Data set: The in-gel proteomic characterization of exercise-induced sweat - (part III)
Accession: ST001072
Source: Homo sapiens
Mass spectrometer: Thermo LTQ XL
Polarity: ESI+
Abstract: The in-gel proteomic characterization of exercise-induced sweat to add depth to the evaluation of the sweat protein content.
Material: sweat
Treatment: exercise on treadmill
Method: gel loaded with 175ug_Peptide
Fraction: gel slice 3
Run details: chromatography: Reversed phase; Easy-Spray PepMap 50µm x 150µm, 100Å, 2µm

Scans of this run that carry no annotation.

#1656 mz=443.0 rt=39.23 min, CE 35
[173.0, 8] [216.9, 100] [234.9, 26] [320.0, 9] [321.0, 21] [338.9, 24]
[399.0, 100] [400.0, 24] [414.3, 9] [415.2, 10] [423.0, 8] [424.1, 30]
[425.0, 75] [443.1, 10]

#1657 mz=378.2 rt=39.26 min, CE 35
[243.0, 6] [264.4, 9] [265.1, 82] [292.9, 4] [333.2, 19] [334.1, 7]
[335.0, 7] [336.9, 13] [350.1, 5] [358.0, 4] [359.3, 12] [360.0, 100]
[361.1, 32] [377.8, 10]

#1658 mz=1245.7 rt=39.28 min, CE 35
[505.4, 22] [668.5, 35] [863.5, 30] [881.7, 16] [976.4, 23] [1045.5, 19]
[1081.6, 20] [1172.5, 16] [1201.9, 15] [1209.0, 22] [1209.8, 33] [1223.9, 17]
[1226.7, 52] [1227.7, 100]

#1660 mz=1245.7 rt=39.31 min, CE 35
[668.3, 31] [723.2, 17] [863.5, 30] [994.4, 42] [1045.7, 24] [1122.4, 20]
[1123.3, 16] [1173.2, 17] [1182.4, 21] [1200.6, 21] [1201.9, 16] [1209.6, 17]
[1226.5, 44] [1227.6, 100]

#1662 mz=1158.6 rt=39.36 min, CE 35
[668.3, 20] [794.4, 21] [907.5, 23] [994.6, 10] [1035.3, 9] [1113.9, 10]
[1114.7, 16] [1121.8, 14] [1127.2, 18] [1128.4, 10] [1136.2, 15] [1140.0, 28]
[1140.7, 100] [1141.3, 12]

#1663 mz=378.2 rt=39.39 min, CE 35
[237.2, 5] [243.1, 6] [257.0, 3] [265.0, 82] [333.1, 16] [334.1, 5]
[335.0, 8] [337.0, 7] [349.3, 4] [350.2, 5] [358.2, 4] [360.0, 100]
[361.1, 27] [377.8, 9]

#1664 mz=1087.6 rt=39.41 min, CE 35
[368.3, 10] [481.2, 16] [727.2, 13] [728.4, 100] [840.5, 24] [843.6, 10]
[941.6, 10] [951.0, 8] [964.9, 14] [973.5, 8] [1056.0, 8] [1067.3, 12]
[1068.8, 45] [1069.7, 21]

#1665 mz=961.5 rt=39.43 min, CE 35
[572.1, 30] [617.4, 19] [667.3, 19] [684.5, 20] [685.3, 23] [702.3, 34]
[838.9, 38] [846.5, 41] [867.8, 19] [924.9, 28] [940.9, 23] [942.4, 35]
[943.3, 100] [944.3, 37]

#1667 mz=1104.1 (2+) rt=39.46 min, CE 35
[932.1, 21] [981.8, 22] [989.8, 19] [1031.4, 22] [1038.5, 17] [1039.5, 43]
[1047.0, 25] [1047.9, 81] [1054.6, 27] [1081.5, 25] [1082.2, 25] [1086.5, 100]
[1087.3, 68] [1090.4, 51]

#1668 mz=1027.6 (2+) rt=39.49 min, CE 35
[588.4, 23] [716.5, 39] [829.6, 45] [881.4, 26] [890.9, 23] [905.1, 30]
[942.2, 26] [942.8, 45] [991.0, 24] [1008.9, 100] [1009.8, 66] [1112.6, 32]
[1207.4, 25] [1455.9, 32]

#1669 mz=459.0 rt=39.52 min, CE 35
[232.9, 23] [250.9, 6] [337.1, 14] [344.5, 6] [345.2, 20] [355.0, 14]
[413.1, 9] [414.9, 100] [416.0, 11] [423.2, 7] [430.2, 22] [431.3, 8]
[440.3, 34] [441.1, 46]

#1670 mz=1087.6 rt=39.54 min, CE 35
[481.2, 16] [582.4, 9] [727.5, 16] [728.4, 100] [840.4, 19] [941.6, 13]
[965.1, 10] [972.5, 9] [1042.7, 41] [1043.7, 17] [1050.7, 10] [1068.6, 64]
[1069.5, 51] [1070.7, 16]

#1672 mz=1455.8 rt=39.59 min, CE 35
[1208.9, 8] [1273.4, 8] [1323.7, 10] [1340.6, 100] [1351.8, 11] [1390.7, 17]
[1393.8, 13] [1410.2, 10] [1410.9, 9] [1411.6, 9] [1436.6, 18] [1437.4, 31]
[1438.4, 33] [1439.1, 8]

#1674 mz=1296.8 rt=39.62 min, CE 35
[494.1, 8] [626.5, 6] [669.5, 6] [686.5, 21] [785.6, 8] [985.5, 6]
[1234.6, 8] [1252.1, 6] [1252.9, 100] [1260.8, 9] [1266.7, 7] [1277.9, 11]
[1278.8, 82] [1279.6, 15]

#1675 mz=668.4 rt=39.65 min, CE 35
[234.1, 12] [304.1, 11] [404.3, 16] [407.2, 18] [504.1, 13] [522.2, 13]
[547.0, 53] [547.9, 13] [624.1, 14] [631.8, 21] [632.5, 13] [648.1, 11]
[649.6, 51] [650.5, 100]

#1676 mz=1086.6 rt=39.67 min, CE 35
[361.2, 8] [425.2, 12] [512.4, 5] [626.3, 7] [669.5, 16] [686.4, 19]
[886.6, 5] [972.0, 5] [1024.7, 6] [1042.1, 27] [1042.8, 100] [1067.8, 23]
[1068.7, 55] [1069.7, 9]

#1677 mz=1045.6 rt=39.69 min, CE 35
[505.2, 15] [663.3, 13] [668.4, 16] [681.3, 22] [794.5, 37] [881.5, 18]
[908.9, 13] [922.9, 19] [1001.5, 33] [1008.8, 13] [1009.7, 23] [1026.8, 51]
[1027.6, 100] [1028.6, 27]

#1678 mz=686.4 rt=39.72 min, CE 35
[326.2, 22] [361.2, 40] [425.3, 19] [557.3, 20] [564.1, 17] [566.1, 16]
[592.0, 19] [641.8, 19] [642.9, 16] [650.1, 17] [665.9, 20] [667.9, 100]
[668.5, 97] [669.4, 71]

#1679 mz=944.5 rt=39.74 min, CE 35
[404.3, 16] [505.3, 20] [553.4, 13] [580.3, 14] [668.4, 53] [693.3, 32]
[780.4, 19] [798.2, 17] [822.0, 28] [829.8, 15] [908.0, 25] [908.8, 15]
[925.8, 66] [926.5, 100]

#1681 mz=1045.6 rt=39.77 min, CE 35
[505.4, 22] [668.5, 18] [681.2, 19] [781.5, 13] [794.3, 20] [881.4, 14]
[922.8, 13] [1001.7, 35] [1009.0, 18] [1009.7, 14] [1015.6, 18] [1026.8, 59]
[1027.7, 100] [1028.8, 14]

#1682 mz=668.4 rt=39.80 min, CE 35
[304.0, 18] [404.4, 11] [407.1, 16] [522.4, 11] [546.4, 19] [547.0, 46]
[548.0, 17] [573.9, 13] [624.3, 12] [632.1, 29] [648.0, 11] [649.4, 29]
[650.3, 100] [651.1, 18]

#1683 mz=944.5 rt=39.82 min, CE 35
[505.4, 20] [668.3, 40] [693.3, 35] [780.6, 21] [821.8, 21] [829.8, 22]
[900.0, 15] [907.5, 21] [908.6, 20] [912.1, 16] [925.0, 25] [925.9, 40]
[926.5, 100] [927.5, 16]

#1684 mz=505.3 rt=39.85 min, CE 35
[216.1, 9] [234.2, 20] [341.3, 12] [359.1, 10] [383.1, 8] [460.3, 8]
[461.0, 25] [462.0, 11] [469.1, 16] [485.0, 11] [486.2, 14] [487.0, 100]
[488.0, 20] [505.0, 10]

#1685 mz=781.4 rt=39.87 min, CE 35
[505.3, 19] [645.0, 13] [658.9, 22] [667.4, 17] [668.4, 10] [686.9, 23]
[687.9, 12] [737.0, 12] [744.8, 22] [745.7, 14] [749.7, 11] [760.8, 15]
[762.5, 54] [763.5, 100]

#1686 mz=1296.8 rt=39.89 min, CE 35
[575.3, 6] [728.5, 9] [997.9, 7] [1181.9, 9] [1241.6, 8] [1252.9, 69]
[1259.5, 7] [1260.8, 7] [1261.6, 10] [1266.1, 7] [1276.3, 9] [1278.2, 50]
[1279.0, 100] [1281.4, 8]

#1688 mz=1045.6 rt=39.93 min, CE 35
[668.4, 16] [776.3, 10] [794.3, 28] [863.5, 10] [881.6, 11] [922.7, 17]
[1001.5, 29] [1009.4, 27] [1015.0, 9] [1015.9, 12] [1017.6, 9] [1026.5, 33]
[1027.5, 100] [1028.5, 10]

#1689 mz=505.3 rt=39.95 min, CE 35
[216.2, 8] [234.2, 16] [341.0, 9] [359.4, 10] [383.0, 7] [411.0, 7]
[461.1, 35] [462.0, 10] [464.1, 10] [469.3, 9] [485.0, 10] [486.3, 18]
[487.2, 100] [488.2, 18]

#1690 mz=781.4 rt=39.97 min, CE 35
[486.2, 11] [505.4, 22] [617.3, 10] [659.0, 15] [667.0, 11] [668.4, 9]
[686.9, 17] [737.2, 9] [744.8, 14] [745.6, 10] [760.9, 20] [762.3, 20]
[763.2, 100] [764.2, 12]

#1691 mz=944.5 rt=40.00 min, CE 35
[666.5, 20] [667.6, 19] [668.5, 56] [693.4, 70] [780.3, 31] [821.7, 34]
[908.0, 32] [909.0, 21] [923.8, 18] [925.2, 30] [926.0, 100] [926.6, 98]
[927.5, 24] [932.2, 18]

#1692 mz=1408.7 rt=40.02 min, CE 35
[560.3, 13] [650.6, 17] [668.4, 23] [723.3, 13] [750.3, 11] [781.6, 12]
[994.4, 16] [1026.3, 11] [1157.7, 14] [1364.7, 13] [1373.0, 16] [1383.6, 14]
[1389.8, 24] [1390.8, 100]

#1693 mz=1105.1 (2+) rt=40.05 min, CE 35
[933.6, 17] [982.1, 17] [983.0, 15] [990.8, 19] [1031.5, 14] [1039.7, 14]
[1046.9, 13] [1047.8, 29] [1048.6, 14] [1068.5, 16] [1082.3, 22] [1086.4, 100]
[1087.3, 94] [1090.3, 23]

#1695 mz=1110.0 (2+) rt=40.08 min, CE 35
[668.4, 8] [802.5, 7] [811.7, 100] [869.3, 5] [990.3, 6] [1092.8, 7]
[1174.6, 5] [1275.6, 6] [1438.7, 9] [1551.7, 17] [1552.8, 11] [1714.8, 8]
[1715.8, 6] [1986.9, 6]

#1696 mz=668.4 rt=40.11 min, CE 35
[234.2, 26] [304.1, 28] [373.1, 12] [391.0, 14] [404.3, 38] [407.2, 38]
[435.3, 14] [504.2, 23] [522.4, 19] [546.8, 59] [624.6, 12] [632.3, 31]
[649.8, 63] [650.5, 100]

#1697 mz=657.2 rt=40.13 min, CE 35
[204.1, 14] [274.0, 16] [366.1, 47] [535.0, 21] [536.0, 13] [537.0, 74]
[563.0, 16] [612.6, 13] [613.4, 16] [621.0, 13] [637.1, 15] [638.8, 100]
[639.6, 37] [647.4, 13]

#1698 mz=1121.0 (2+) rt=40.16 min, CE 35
[620.2, 82] [822.7, 22] [1048.1, 81] [1048.7, 67] [1057.0, 100] [1057.7, 84]
[1089.8, 21] [1090.8, 17] [1099.7, 16] [1102.9, 38] [1103.8, 65] [1493.8, 15]
[1621.9, 75] [1622.8, 48]

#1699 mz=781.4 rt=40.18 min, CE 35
[486.2, 24] [505.4, 34] [617.3, 24] [658.9, 14] [666.7, 13] [686.9, 17]
[736.9, 13] [745.3, 44] [751.7, 20] [761.1, 28] [762.7, 61] [763.5, 100]
[764.4, 13] [766.0, 16]

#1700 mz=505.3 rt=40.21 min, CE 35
[216.1, 17] [234.2, 25] [341.2, 17] [359.2, 19] [411.1, 8] [460.5, 9]
[461.1, 37] [462.0, 12] [469.2, 24] [477.4, 9] [485.0, 12] [486.4, 30]
[487.2, 100] [488.1, 21]

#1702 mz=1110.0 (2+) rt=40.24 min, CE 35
[668.4, 10] [802.7, 12] [811.7, 100] [1092.4, 7] [1174.6, 5] [1275.6, 5]
[1438.6, 10] [1439.6, 6] [1551.7, 17] [1552.7, 11] [1714.8, 7] [1715.8, 6]
[1985.9, 6] [1986.9, 5]

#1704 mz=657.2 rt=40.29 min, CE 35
[204.0, 17] [274.0, 13] [292.1, 10] [366.0, 50] [536.2, 17] [537.0, 75]
[562.9, 23] [613.1, 14] [620.9, 23] [637.0, 20] [638.3, 31] [639.0, 100]
[640.0, 16] [647.5, 10]

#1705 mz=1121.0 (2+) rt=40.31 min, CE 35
[620.3, 50] [822.8, 18] [1001.5, 12] [1048.3, 96] [1049.1, 13] [1056.7, 16]
[1057.4, 100] [1090.5, 14] [1102.4, 16] [1103.4, 64] [1104.3, 16] [1493.8, 15]
[1621.8, 39] [1622.8, 31]

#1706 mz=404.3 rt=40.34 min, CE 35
[129.1, 8] [216.2, 18] [234.1, 37] [360.1, 8] [361.0, 18] [363.0, 18]
[368.1, 8] [369.2, 20] [376.1, 7] [385.1, 36] [386.0, 100] [387.0, 46]
[388.1, 11] [389.0, 9]

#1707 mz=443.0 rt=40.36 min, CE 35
[216.9, 100] [235.0, 27] [320.0, 10] [321.0, 20] [338.9, 24] [381.1, 7]
[398.4, 14] [399.0, 90] [400.1, 19] [414.4, 6] [415.2, 7] [424.3, 32]
[425.1, 67] [442.7, 9]

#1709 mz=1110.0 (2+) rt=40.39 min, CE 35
[668.4, 14] [802.7, 18] [811.4, 100] [812.1, 75] [869.2, 11] [990.3, 13]
[1092.4, 16] [1275.5, 11] [1438.6, 16] [1439.7, 12] [1551.7, 27] [1552.7, 22]
[1714.8, 14] [1715.8, 13]

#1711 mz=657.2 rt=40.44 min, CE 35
[203.9, 18] [274.1, 14] [292.0, 15] [366.1, 53] [535.1, 15] [536.1, 15]
[537.0, 84] [563.1, 17] [612.9, 28] [621.0, 18] [636.9, 16] [638.2, 25]
[639.0, 100] [640.0, 20]

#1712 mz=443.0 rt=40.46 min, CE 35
[172.9, 7] [216.9, 100] [218.0, 8] [235.0, 25] [320.1, 9] [321.0, 21]
[339.0, 21] [399.0, 92] [400.1, 26] [423.4, 6] [424.3, 25] [425.1, 61]
[426.0, 7] [442.9, 7]

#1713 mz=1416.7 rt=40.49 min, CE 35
[481.3, 7] [727.3, 9] [728.4, 100] [840.3, 10] [928.5, 7] [1087.5, 28]
[1161.9, 4] [1169.7, 7] [1331.6, 5] [1370.8, 4] [1380.4, 5] [1397.8, 10]
[1398.8, 24] [1399.8, 7]

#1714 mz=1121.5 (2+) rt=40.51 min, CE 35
[620.3, 48] [621.3, 14] [1048.5, 100] [1057.1, 64] [1057.8, 41] [1090.4, 19]
[1102.7, 25] [1103.6, 68] [1104.3, 11] [1493.7, 12] [1494.6, 12] [1621.4, 14]
[1622.0, 27] [1622.9, 21]

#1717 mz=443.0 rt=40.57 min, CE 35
[173.0, 8] [216.9, 100] [218.0, 8] [234.9, 25] [321.0, 22] [339.0, 22]
[380.9, 8] [398.4, 10] [399.1, 93] [400.1, 17] [423.1, 10] [424.2, 24]
[425.0, 73] [443.0, 13]

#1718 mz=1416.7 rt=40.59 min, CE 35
[481.4, 10] [727.5, 11] [728.5, 100] [729.6, 38] [840.3, 9] [1056.3, 9]
[1087.5, 29] [1088.5, 20] [1265.2, 10] [1291.7, 8] [1371.0, 10] [1398.2, 14]
[1399.0, 15] [1399.9, 14]

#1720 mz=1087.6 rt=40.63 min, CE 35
[368.2, 8] [481.3, 10] [710.4, 5] [727.2, 11] [728.4, 100] [840.4, 20]
[843.4, 6] [941.3, 7] [964.8, 4] [972.7, 5] [1042.6, 11] [1068.2, 9]
[1069.3, 29] [1070.5, 9]

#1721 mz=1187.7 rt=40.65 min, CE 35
[728.3, 18] [926.7, 10] [932.6, 10] [1013.7, 10] [1030.5, 15] [1031.7, 25]
[1127.8, 31] [1143.8, 34] [1151.7, 18] [1152.8, 20] [1157.7, 27] [1169.1, 33]
[1169.8, 100] [1170.7, 65]

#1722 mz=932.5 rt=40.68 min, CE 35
[521.3, 10] [723.3, 9] [741.5, 15] [758.4, 20] [810.2, 12] [884.4, 15]
[888.6, 41] [895.6, 9] [896.6, 20] [897.5, 10] [902.5, 44] [913.9, 44]
[914.6, 100] [915.5, 48]

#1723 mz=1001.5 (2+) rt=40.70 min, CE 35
[758.4, 29] [829.8, 100] [845.4, 32] [932.5, 92] [944.0, 80] [944.7, 25]
[982.7, 41] [983.7, 49] [1045.6, 82] [1046.6, 30] [1070.5, 21] [1187.7, 61]
[1188.8, 30] [1300.9, 31]

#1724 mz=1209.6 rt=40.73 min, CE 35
[937.4, 5] [1078.5, 6] [1108.5, 10] [1147.5, 9] [1148.7, 10] [1164.6, 6]
[1165.6, 60] [1173.5, 11] [1174.5, 19] [1181.5, 17] [1190.8, 21] [1191.6, 100]
[1192.6, 47] [1193.7, 4]

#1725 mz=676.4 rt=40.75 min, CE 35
[437.3, 19] [447.3, 17] [450.3, 11] [465.2, 49] [554.9, 10] [582.0, 10]
[631.7, 14] [632.7, 13] [640.0, 20] [641.1, 9] [648.3, 35] [657.2, 19]
[658.2, 100] [659.3, 32]

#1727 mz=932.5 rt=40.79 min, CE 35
[741.6, 11] [758.4, 15] [809.5, 9] [810.4, 7] [870.5, 8] [884.5, 7]
[888.5, 28] [896.1, 10] [896.8, 8] [897.4, 7] [902.5, 39] [913.2, 11]
[914.4, 100] [915.6, 39]

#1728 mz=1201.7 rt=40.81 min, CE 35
[758.5, 15] [826.5, 19] [940.6, 14] [1009.5, 13] [1027.5, 19] [1044.7, 12]
[1045.7, 20] [1141.6, 49] [1157.8, 27] [1166.6, 23] [1171.8, 33] [1183.1, 21]
[1183.7, 100] [1184.7, 50]

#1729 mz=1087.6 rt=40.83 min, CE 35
[368.2, 8] [481.3, 13] [560.5, 4] [564.3, 4] [710.6, 5] [727.3, 14]
[728.5, 100] [840.5, 14] [843.6, 5] [941.5, 9] [959.3, 4] [1068.9, 5]
[1069.5, 14] [1070.5, 4]

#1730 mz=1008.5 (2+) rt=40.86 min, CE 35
[758.5, 26] [836.5, 54] [837.2, 54] [845.5, 28] [932.5, 65] [951.4, 100]
[971.6, 39] [972.6, 21] [991.3, 41] [1045.6, 49] [1084.6, 27] [1201.7, 49]
[1202.8, 28] [1314.8, 20]

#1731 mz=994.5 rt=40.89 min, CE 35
[530.3, 8] [857.8, 13] [872.2, 9] [879.9, 8] [881.5, 11] [948.5, 7]
[950.6, 26] [957.6, 8] [958.6, 19] [959.5, 13] [966.4, 45] [975.3, 10]
[976.4, 100] [977.6, 56]
